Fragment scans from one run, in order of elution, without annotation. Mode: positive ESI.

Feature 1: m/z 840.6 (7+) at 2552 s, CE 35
{"peak_list": {"692.3": 392, "758.5": 547, "759.6": 457, "771.1": 460, "804.2": 328, "808.0": 611, "808.9": 374, "822.4": 646, "823.8": 1000, "826.6": 770, "887.7": 653, "921.0": 374, "942.3": 317, "943.5": 429, "949.8": 611, "951.8": 665, "964.5": 531, "978.7": 652}}

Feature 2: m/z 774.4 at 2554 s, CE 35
{"peak_list": {"383.2": 59, "496.2": 42, "512.2": 39, "530.3": 28, "593.2": 21, "601.3": 24, "611.3": 468, "629.3": 1000, "742.4": 43, "751.5": 27, "755.7": 86, "756.5": 68, "762.3": 22, "764.9": 36}}

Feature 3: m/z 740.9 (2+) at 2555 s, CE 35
{"peak_list": {"579.4": 93, "612.0": 102, "619.0": 190, "625.9": 89, "627.0": 88, "646.4": 81, "650.7": 119, "654.6": 162, "659.3": 379, "668.5": 1000, "721.8": 223, "722.8": 198, "723.5": 80, "724.8": 124, "757.7": 81, "765.6": 88, "769.7": 180, "1034.8": 139}}

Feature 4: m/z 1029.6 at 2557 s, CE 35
{"peak_list": {"881.8": 326, "893.9": 339, "914.8": 483, "953.1": 426, "961.5": 412, "968.9": 695, "976.9": 334, "980.5": 397, "981.7": 465, "984.4": 474, "990.6": 395, "993.9": 309, "994.8": 356, "996.3": 302, "998.2": 604, "1000.3": 666, "1011.6": 1000, "1014.5": 318}}

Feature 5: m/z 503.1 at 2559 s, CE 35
{"peak_list": {"221.2": 57, "265.0": 36, "281.1": 1000, "298.7": 69, "341.1": 113, "389.1": 33, "409.3": 41, "415.1": 281, "440.1": 34, "443.2": 45, "457.0": 53, "458.3": 34, "459.1": 41, "467.0": 50, "483.0": 66, "484.1": 146, "485.1": 405, "486.0": 59}}

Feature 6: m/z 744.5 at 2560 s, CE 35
{"peak_list": {"587.0": 267, "602.7": 58, "635.5": 56, "646.2": 57, "656.7": 44, "678.7": 135, "679.6": 42, "682.3": 44, "684.2": 1000, "696.6": 88, "697.9": 62, "708.1": 54, "709.8": 46, "726.1": 80}}

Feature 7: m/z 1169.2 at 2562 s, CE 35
{"peak_list": {"782.1": 395, "857.9": 334, "938.7": 255, "943.4": 228, "968.8": 1000, "1008.5": 421, "1017.8": 253, "1025.7": 280, "1046.2": 638, "1067.5": 306, "1068.7": 269, "1089.0": 340, "1110.0": 299, "1152.9": 866, "1153.6": 601}}

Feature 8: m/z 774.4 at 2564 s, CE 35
{"peak_list": {"383.0": 47, "496.3": 33, "583.4": 35, "611.3": 574, "629.3": 1000, "660.1": 46, "709.2": 77, "714.7": 60, "716.0": 50, "741.7": 36, "742.6": 43, "747.2": 38, "750.1": 43, "755.7": 120, "756.3": 186, "759.6": 36, "764.7": 58, "765.7": 43}}

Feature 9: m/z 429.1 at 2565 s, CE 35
{"peak_list": {"318.9": 58, "341.1": 1000, "357.3": 21, "358.2": 49, "358.9": 87, "383.2": 22, "410.4": 58, "411.1": 117, "429.0": 22}}

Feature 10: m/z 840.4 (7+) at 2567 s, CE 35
{"peak_list": {"758.7": 371, "759.7": 488, "770.6": 392, "771.3": 502, "783.3": 494, "786.2": 343, "805.3": 342, "808.2": 909, "809.1": 469, "821.8": 624, "824.1": 871, "826.3": 492, "942.6": 461, "943.4": 460, "949.9": 1000, "964.5": 496, "978.9": 818, "984.7": 448}}

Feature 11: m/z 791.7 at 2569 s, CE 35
{"peak_list": {"602.6": 108, "635.6": 71, "678.7": 136, "692.3": 158, "693.0": 59, "721.3": 85, "723.7": 79, "735.2": 89, "735.9": 1000, "736.7": 75, "749.8": 189, "760.0": 77, "764.2": 72, "767.2": 51, "773.3": 65, "774.2": 79}}

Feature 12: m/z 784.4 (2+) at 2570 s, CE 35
{"peak_list": {"425.3": 179, "554.5": 298, "691.5": 229, "717.5": 866, "720.5": 134, "765.6": 187, "766.6": 369, "830.6": 400, "833.4": 140, "851.5": 331, "977.6": 297, "996.6": 231, "1014.5": 223, "1064.7": 311, "1121.7": 1000, "1143.5": 171, "1234.8": 277, "1306.6": 155}}

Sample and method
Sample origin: Homo sapiens
Instrument: Thermo LTQ XL
Preparation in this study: Sweat pooled, frozen, lyophilized; SDS-PAGE in 2 gels (175 ug peptides or 2 ug protein), slices excised, in-gel digested, reversed-phase nanoLC-MS/MS (Easy-Spray PepMap) on LTQ XL.
Fraction: gel slice P
Method: gel loaded with 2ug_Protein
Material: sweat
Treatment: exercise on treadmill
Data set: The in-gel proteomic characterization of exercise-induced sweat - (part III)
